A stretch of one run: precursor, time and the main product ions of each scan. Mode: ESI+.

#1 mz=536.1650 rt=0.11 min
149.0448 50
167.0555 16
221.0841 10
223.0633 10
239.0946 6
281.0511 55
299.0617 100
341.0175 8
344.9762 20
359.0284 15
415.0363 44
476.8717 8

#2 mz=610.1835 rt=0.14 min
149.0448 17
167.0554 5
221.0840 25
239.0946 17
281.0510 12
285.0095 27
299.0616 23
344.9758 5
355.0696 100
400.9846 12
415.0360 9
418.9948 7

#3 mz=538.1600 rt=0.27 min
149.0448 75
150.0434 8
151.0414 21
167.0554 26
169.0522 6
221.0840 10
223.0646 13
225.0581 5
239.0943 9
281.0510 45
282.0514 19
283.0482 53
299.0616 76
300.0623 39
301.0588 100
328.9616 5
343.0147 9
344.9754 11
345.9769 7
346.9741 24
359.0292 8
360.0284 6
361.0252 20
415.0356 13
416.0375 13
417.0341 76
505.1047 7

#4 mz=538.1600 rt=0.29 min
281.0164 7
282.9935 13
505.1214 38
520.5136 9
521.1830 100

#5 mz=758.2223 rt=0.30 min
149.0447 60
167.0553 18
221.0838 37
225.0426 30
239.0944 24
281.0509 55
285.0088 11
299.0615 100
341.0176 36
344.9760 17
355.0693 39
359.0280 69
415.0361 47
429.0898 15
475.0037 5
503.1089 4

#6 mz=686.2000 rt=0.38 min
149.0445 58
167.0554 15
221.0839 45
222.0834 10
223.0797 13
225.0426 43
226.0427 13
227.0381 13
239.0945 33
240.0957 5
241.0910 12
281.0501 14
283.0485 7
283.9442 5
285.0089 28
286.0063 6
287.0072 15
299.0609 19
300.0628 9
301.0572 12
321.2849 5
341.0169 40
342.0165 23
343.0153 41
355.0688 54
356.0690 30
357.0673 59
359.0279 100
360.0286 53
361.0255 97
401.9860 8
402.9828 6
429.0865 18
430.0910 17
431.0858 47
476.9977 9

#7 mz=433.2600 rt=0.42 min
98.9842 100
208.9526 23
210.9496 31
320.9182 6
322.9154 4

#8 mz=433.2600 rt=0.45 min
208.9891 9
211.0201 15
319.0298 14
320.9730 100
322.0122 5
322.9390 68
323.9742 10
343.2211 4
415.2312 22
416.2964 22

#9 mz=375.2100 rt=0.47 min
144.1920 10
153.1011 4
159.0777 5
167.0595 8
201.0970 12
207.0433 13
216.9474 4
227.0998 6
235.2532 4
243.0518 11
261.0038 5
262.9677 19
264.9328 11
285.0833 4
287.0094 8
289.1898 5
298.1518 13
312.2494 12
313.1448 19
314.0018 11
315.0343 15
317.1700 11
320.0184 7
331.1805 7
331.8263 7
333.7684 20
334.8371 38
339.2260 24
340.1684 21
345.1551 10
351.8376 6
353.8278 9
357.0987 100
357.9947 65
359.0719 6

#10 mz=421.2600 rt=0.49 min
129.0235 5
142.0927 9
150.1491 5
181.1444 7
191.2030 7
228.2657 8
233.8463 4
245.1661 6
275.2766 4
276.2522 6
277.0402 6
323.1819 6
333.2685 16
337.3553 6
347.2001 8
358.9432 20
361.1239 37
361.9687 9
363.2743 13
375.3628 14
376.4007 22
377.1881 17
384.9309 29
386.1957 13
393.2554 22
396.1320 4
398.7895 6
403.3412 100
404.1863 37

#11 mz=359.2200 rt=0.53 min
89.0888 4
102.0567 6
135.1307 9
169.2045 4
175.0817 4
181.0269 5
209.1558 7
213.1533 7
219.2165 6
241.0032 5
244.9675 4
280.2729 5
281.1965 8
285.1420 5
289.0376 7
296.0924 5
297.2331 9
300.0184 7
300.9555 13
303.1534 4
313.3453 10
314.1270 6
315.2963 21
317.7668 48
318.9069 19
323.2803 9
324.3671 10
331.0278 5
338.7555 8
341.1817 100
342.2306 76

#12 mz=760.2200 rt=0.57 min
149.0446 67
150.0438 8
151.0406 7
167.0553 19
221.0837 39
222.0841 7
223.0653 6
223.0782 7
225.0422 26
227.0392 9
239.0940 23
241.0928 8
281.0501 48
282.0504 16
283.0477 25
295.1010 9
299.0612 100
300.0627 32
301.0583 49
341.0185 23
342.0164 11
343.0150 14
355.0690 45
356.0685 19
357.0666 29
359.0276 46
360.0277 22
361.0259 48
415.0357 39
416.0363 22
417.0353 47
429.0911 16
430.0860 14
431.0856 35
504.1109 6
505.1065 19

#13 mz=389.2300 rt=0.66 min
111.9709 6
165.0750 7
225.2098 12
233.2857 8
241.0565 6
245.0944 6
249.0951 8
255.1575 5
277.2990 5
279.2747 9
280.1753 12
284.2858 7
303.3654 7
313.1964 11
315.2202 7
322.8640 6
326.3207 13
327.1575 5
329.1398 23
331.1585 13
332.2060 6
336.3116 9
343.0725 11
344.2829 21
346.3011 16
347.2393 10
348.0824 13
348.8577 9
353.3670 17
354.2561 13
356.7675 13
361.2509 11
366.0548 14
371.1571 100
372.2966 77
373.1748 11

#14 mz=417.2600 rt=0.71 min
163.1914 8
167.9930 6
183.0844 9
191.0817 7
211.1065 12
225.1201 6
229.1657 7
251.2667 7
265.1219 11
287.0952 22
297.2915 7
299.0855 14
311.1022 11
327.9611 7
329.1264 53
337.1579 22
350.9417 11
353.3561 7
354.3371 18
357.3605 19
359.2219 10
359.9815 11
361.2589 15
366.2183 8
369.2686 9
374.0875 9
375.7784 40
376.7833 29
378.9849 6
380.9984 24
382.1946 19
389.4359 9
399.1310 100
400.0848 76
401.0851 17
417.2630 23

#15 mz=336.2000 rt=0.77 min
101.0962 6
111.1290 5
123.1539 14
137.0817 5
141.1100 7
149.1673 7
159.0902 5
169.0596 5
170.0396 7
178.1271 11
180.1998 5
185.0912 11
189.0758 9
206.2540 7
221.9922 7
234.2813 11
243.2190 12
247.2576 5
248.0336 8
249.1846 12
253.1535 12
269.2419 11
273.2336 7
275.0773 10
276.2663 12
291.2178 10
292.3202 8
294.8942 28
300.2893 11
301.2117 33
306.1820 7
307.9304 19
316.9086 5
318.2297 60
319.2714 100
320.0349 9

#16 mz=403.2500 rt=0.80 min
133.0273 5
179.0562 7
181.1588 4
183.0779 8
211.1235 7
227.1350 5
242.2094 6
247.2303 5
271.3062 14
293.3410 5
298.0300 4
313.2492 5
315.8231 9
327.4030 6
329.2182 12
340.2822 8
343.2025 7
344.1474 15
346.2056 12
359.1299 15
359.8414 8
361.8792 17
367.3750 10
368.2806 18
375.4316 11
384.2458 24
385.2300 100
386.2231 62
387.0037 9
401.1535 7

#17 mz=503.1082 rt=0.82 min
221.0736 17
281.0278 100
285.2616 5
298.9817 5
331.2007 5
337.1929 4
341.0866 21
415.1146 33
427.1751 13
434.4216 4
440.2610 6
441.0967 4
443.2150 4
445.0736 4
457.3354 4
468.3147 11
484.9999 24
486.2148 17
494.5948 4

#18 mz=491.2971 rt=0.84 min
148.0353 5
157.0805 9
169.1771 7
223.1209 7
226.9895 7
237.2688 5
239.0928 10
265.0734 5
285.0562 6
331.1892 8
333.1710 7
341.0772 17
361.4180 11
385.3190 8
393.2644 10
403.1367 38
404.0655 11
413.4164 7
426.8969 7
427.7439 7
428.8762 15
433.1847 9
440.3467 7
445.3910 9
447.1390 7
448.3889 9
449.1505 14
450.1415 9
450.8294 13
455.1625 22
456.3210 10
463.0715 8
473.3101 100
474.0594 28
475.2611 12
488.8397 6

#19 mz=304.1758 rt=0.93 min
113.0559 5
156.9696 7
163.1602 6
194.1588 5
216.0517 5
218.7533 9
231.2189 4
262.9096 11
269.2265 18
274.3426 5
286.1903 37
287.1523 100
298.1989 4

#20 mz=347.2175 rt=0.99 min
111.0485 8
203.0403 18
204.1710 8
260.2567 4
268.2940 4
269.2791 5
271.0210 6
274.2085 4
275.2121 4
285.1958 6
286.3481 6
288.1216 5
289.2075 7
305.1230 4
307.0282 9
312.3666 15
313.2560 26
330.2483 33
331.1773 100

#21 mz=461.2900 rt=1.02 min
141.1543 8
195.1824 11
197.0652 7
211.2373 13
240.1843 11
249.2158 7
279.1523 7
290.1107 7
297.1820 8
301.2188 6
321.2725 6
357.0220 7
359.3610 8
362.9899 16
371.0953 14
380.3048 6
381.1334 10
386.3472 7
388.1242 7
391.8846 8
398.3347 9
399.2497 10
401.0727 15
402.1736 10
402.9632 21
404.3772 6
415.4093 14
417.4735 30
419.2753 12
420.0494 13
420.8268 22
425.3003 15
426.2672 19
439.0587 11
443.2055 90
444.0758 100

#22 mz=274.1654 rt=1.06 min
229.1329 4
239.0916 28
257.1176 100

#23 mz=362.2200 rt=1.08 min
97.1175 9
99.0321 12
113.0443 7
121.1544 5
122.9906 8
127.0450 5
151.0836 6
173.1363 8
223.0999 5
225.1145 6
227.1396 9
229.1476 7
232.1232 13
237.1843 8
268.2054 4
271.1706 9
274.2300 8
281.0999 11
285.0631 14
299.2310 20
302.3221 16
303.8879 4
307.1530 5
309.3657 7
310.8582 4
317.2645 19
319.2048 6
320.1888 8
327.1861 27
335.3428 5
345.2871 100
362.2174 12

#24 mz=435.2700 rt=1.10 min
209.0240 13
211.0365 12
260.1780 5
277.2155 4
320.9315 30
322.9232 100
323.9146 7
324.9201 32
326.0370 6
372.0762 7
375.2389 13
377.3348 11
393.8332 13
399.4778 4
400.3997 6
403.3262 7
417.1883 28
417.9892 15
435.2750 20

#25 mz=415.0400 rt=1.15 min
109.0590 12
129.0576 12
145.0855 12
181.0716 12
197.0581 17
209.0205 18
225.0048 12
229.2489 14
255.2081 24
267.1852 12
270.2903 16
272.9441 12
283.2047 27
285.1588 26
293.2701 16
311.1107 20
327.0557 64
335.1257 17
339.1544 12
347.3907 15
351.8027 27
353.3102 17
355.1288 30
357.1177 27
369.3096 44
370.2799 13
373.7297 80
374.7003 23
379.2679 27
380.3249 26
381.1020 14
396.3494 13
397.1199 100
398.0722 52
398.8499 32
405.4272 10

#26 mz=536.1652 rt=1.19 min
149.0447 49
167.0553 14
221.0840 10
223.0632 10
239.0946 6
281.0509 55
299.0615 100
341.0176 7
344.9759 21
359.0282 16
415.0361 45

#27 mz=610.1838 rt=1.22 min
149.0446 15
167.0552 5
221.0838 24
239.0943 16
281.0508 13
285.0092 27
299.0613 21
344.9761 5
355.0692 100
400.9840 10
415.0359 11
418.9947 8

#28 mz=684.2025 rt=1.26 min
149.0445 27
167.0551 6
221.0837 31
223.0634 7
225.0423 28
239.0941 22
281.0504 11
285.0090 19
299.0612 17
341.0172 46
355.0689 58
359.0277 100
400.9834 11
418.9953 7
429.0878 33
475.0035 5

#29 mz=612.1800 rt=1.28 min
149.0445 62
150.0439 4
151.0412 15
167.0549 23
169.0505 5
221.0836 61
222.0839 14
223.0800 24
225.0426 9
239.0943 37
240.0950 10
241.0903 19
266.9995 9
268.9954 6
281.0505 27
282.0500 8
283.0479 20
285.0089 76
286.0091 33
287.0059 67
299.0610 44
300.0621 16
301.0585 29
344.9759 6
346.9734 16
355.0689 54
356.0692 39
357.0669 100
400.9822 9
401.9825 6
402.9820 30
417.0332 9
418.9929 5
419.9922 5
420.9926 20

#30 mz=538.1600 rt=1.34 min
149.0446 82
150.0432 8
151.0414 22
167.0551 24
169.0520 5
221.0840 11
223.0639 13
225.0570 7
239.0947 6
241.0910 5
281.0507 51
282.0508 22
283.0479 58
299.0612 85
300.0615 41
301.0585 100
328.9633 5
341.0191 4
343.0166 9
344.9754 9
345.9781 7
346.9735 27
359.0276 6
360.0296 6
361.0256 23
415.0345 13
416.0355 13
417.0341 82
505.1047 6

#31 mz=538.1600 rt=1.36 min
281.0895 6
282.0883 5
283.0898 11
505.1715 36
521.1706 100

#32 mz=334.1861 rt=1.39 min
97.0577 18
99.0870 12
101.0851 25
113.1056 27
115.1005 24
123.0335 10
124.0361 6
125.0852 6
129.0724 6
137.1254 5
139.1128 7
149.0652 19
157.0257 21
167.1337 15
169.0663 30
171.1335 48
181.0332 5
182.9851 6
187.0919 12
201.2032 6
212.2290 7
215.1333 6
243.2286 9
247.2643 10
257.1283 20
260.9955 5
271.1839 30
274.0133 18
274.9879 14
276.1754 7
289.1205 13
291.9650 8
292.8821 16
299.2581 26
316.0876 64
317.1683 100

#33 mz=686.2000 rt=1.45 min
149.0446 53
151.0411 8
167.0556 12
169.9591 4
203.0457 4
221.0835 44
222.0841 14
223.0780 23
225.0428 42
226.0414 9
227.0392 17
239.0939 23
240.0943 7
281.0524 10
283.0498 6
285.0094 21
286.0110 6
287.0058 15
299.0604 16
301.0580 11
341.0172 46
342.0175 29
343.0151 45
355.0695 58
356.0695 24
357.0670 56
359.0282 94
360.0281 56
361.0251 100
402.9824 12
420.9883 7
429.0887 20
430.0862 16
431.0854 52
433.9846 4
476.9989 10

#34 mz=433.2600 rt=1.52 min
98.9841 100
208.9527 20
210.9497 26
320.9187 5
322.9160 4

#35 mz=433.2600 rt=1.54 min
209.0535 11
210.9987 11
319.0369 10
320.0135 4
320.9848 100
322.0433 6
322.9895 84
323.9597 6
370.3212 4
387.3768 4
391.9315 11
392.8214 5
398.3519 7
415.2059 26
416.2574 22

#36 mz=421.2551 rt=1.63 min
123.0262 11
137.0500 6
178.9736 6
181.0635 5
205.2297 9
212.0143 4
217.1700 4
225.1715 4
229.1609 5
243.2428 5
247.2670 4
259.2798 5
277.2831 10
315.9837 4
327.2549 6
333.2317 4
340.9876 9
349.3290 8
357.2754 6
361.0080 27
362.0316 14
363.3615 8
376.3336 21
377.2540 12
377.9778 5
380.4656 5
381.0706 11
384.6952 4
386.2600 5
403.1990 100
404.2823 43

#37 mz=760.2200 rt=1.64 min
106.8936 5
149.0446 50
150.0428 8
151.0417 8
167.0551 19
190.8744 5
221.0840 33
222.0832 9
223.0806 9
225.0425 20
239.0942 20
281.0511 52
282.0511 20
283.0476 25
295.1045 8
299.0615 100
300.0618 27
301.0578 40
341.0172 19
342.0162 11
343.0171 12
344.9726 8
355.0700 41
356.0697 26
357.0697 19
359.0281 49
360.0279 21
361.0251 39
415.0356 30
416.0357 26
417.0338 48
429.0883 16
430.0917 14
431.0864 29
503.1036 5
505.1014 20

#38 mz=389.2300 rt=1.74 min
167.0870 5
229.1646 9
233.2710 6
249.0101 7
257.2014 7
265.2894 6
266.0877 5
269.2594 8
279.3498 8
292.0580 4
317.1080 6
326.2805 12
327.3173 12
328.9935 34
331.3162 18
336.4032 5
343.3431 21
345.1756 7
347.9391 14
349.3478 5
353.3061 4
354.1121 8
360.3387 5
362.3160 4
363.1385 6
371.2248 82
372.1841 100
373.0033 8
380.9397 8

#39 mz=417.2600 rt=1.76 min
109.0574 9
171.1007 5
221.1090 5
225.2061 6
263.0781 5
269.2916 5
272.1738 4
311.9109 6
329.0289 5
330.2293 6
341.3102 9
345.3538 4
349.9828 5
355.3427 4
356.9672 23
358.8800 15
373.1536 5
374.0402 10
374.9291 7
375.9013 14
376.8423 11
381.0051 17
382.3576 15
383.3446 4
389.2503 5
398.8936 100
399.8388 52
400.8919 11

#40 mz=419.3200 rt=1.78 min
127.0299 30
149.0502 11
179.0952 4
221.2244 5
275.0962 100
277.1443 4
278.1069 5
293.2073 38
295.1853 5
339.8521 8
343.1243 12
345.3629 6
355.3666 5
356.1586 4
357.1747 7
359.2358 25
360.9252 8
363.1764 5
368.2354 5
374.1776 8
376.1400 14
377.1157 7
378.0602 9
378.8022 48
383.3783 21
384.2479 12
385.0826 4
387.2211 5
401.3629 81
402.3265 61

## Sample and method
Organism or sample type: Homo sapiens
Acquired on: LTQ Orbitrap Velos
Material: primary lung fibroblasts
Treatment: mock infection (control)
Method: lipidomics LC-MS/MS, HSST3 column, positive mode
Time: 24 h
Data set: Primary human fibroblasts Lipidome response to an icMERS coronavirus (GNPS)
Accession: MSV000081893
